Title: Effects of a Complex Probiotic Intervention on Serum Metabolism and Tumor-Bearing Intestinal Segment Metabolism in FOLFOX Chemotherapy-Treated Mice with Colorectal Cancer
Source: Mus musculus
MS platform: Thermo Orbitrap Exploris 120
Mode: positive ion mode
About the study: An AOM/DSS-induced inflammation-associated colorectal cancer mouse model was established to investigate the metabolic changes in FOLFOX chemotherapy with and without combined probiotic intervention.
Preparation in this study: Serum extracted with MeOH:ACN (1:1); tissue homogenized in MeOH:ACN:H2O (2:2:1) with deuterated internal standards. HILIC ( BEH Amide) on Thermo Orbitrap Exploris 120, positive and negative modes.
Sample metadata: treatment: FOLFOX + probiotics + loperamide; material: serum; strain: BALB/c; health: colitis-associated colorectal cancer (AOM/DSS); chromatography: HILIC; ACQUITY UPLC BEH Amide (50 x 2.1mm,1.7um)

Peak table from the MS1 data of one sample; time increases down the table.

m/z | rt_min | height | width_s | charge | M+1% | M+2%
735.628 | 1.57 | 2.7e5 | 10 | - | - | -
999.744 | 1.57 | 1.7e5 | 10 | - | - | -
203.423 | 1.57 | 1.0e5 | 5 | - | - | -
133.072 | 1.58 | 4.6e5 | 5 | - | - | -
814.606 | 1.58 | 3.7e5 | 6 | - | - | -
820.405 | 1.58 | 1.5e5 | 6 | - | - | -
70.065 | 1.58 | 1.3e5 | 21 | - | - | -
1069.746 | 1.58 | 1.2e5 | 11 | - | - | -
364.551 | 1.58 | 1.1e5 | 9 | - | - | -
793.621 | 1.59 | 6.0e5 | 12 | 1 | 51 | -
811.567 | 1.59 | 4.3e5 | 9 | 1 | 50 | -
812.592 | 1.59 | 2.2e5 | 5 | - | - | -
709.042 | 1.59 | 1.4e5 | 4 | - | - | -
301.139 | 1.59 | 1.0e5 | 3 | - | - | -
102.128 | 1.61 | 2.9e6 | 15 | - | - | -
908.743 | 1.61 | 1.6e5 | 6 | - | - | -
803.687 | 1.61 | 1.5e5 | 9 | - | - | -
557.052 | 1.61 | 1.5e5 | 5 | - | - | -
823.665 | 1.61 | 1.4e5 | 8 | - | - | -
813.526 | 1.61 | 1.4e5 | 7 | - | - | -
552.560 | 1.61 | 1.1e5 | 5 | - | - | -
330.246 | 1.61 | 1.1e5 | 3 | - | - | -
132.455 | 1.61 | 9.8e4 | 5 | - | - | -
713.036 | 1.62 | 3.5e5 | 4 | - | - | -
356.982 | 1.62 | 1.1e5 | 3 | - | - | -
78.175 | 1.63 | 1.2e6 | 3 | - | - | -
81.066 | 1.63 | 1.0e6 | 3 | - | - | -
997.747 | 1.63 | 1.7e5 | 7 | - | - | -
81.290 | 1.64 | 2.6e6 | 3 | - | - | -
151.061 | 1.64 | 2.1e5 | 13 | - | - | -
81.401 | 1.65 | 1.2e6 | 3 | - | - | -
126.022 | 1.65 | 6.6e5 | 3 | - | - | -
168.032 | 1.65 | 6.1e5 | 3 | - | - | -
240.071 | 1.65 | 5.8e5 | 3 | - | - | -
130.065 | 1.65 | 5.0e5 | 4 | - | - | -
166.086 | 1.65 | 4.1e5 | 3 | - | - | -
130.050 | 1.65 | 2.5e5 | 10 | - | - | -
144.065 | 1.65 | 1.8e5 | 15 | - | - | -
450.047 | 1.66 | 1.3e6 | 7 | - | - | -
660.062 | 1.66 | 1.3e6 | 9 | - | - | -
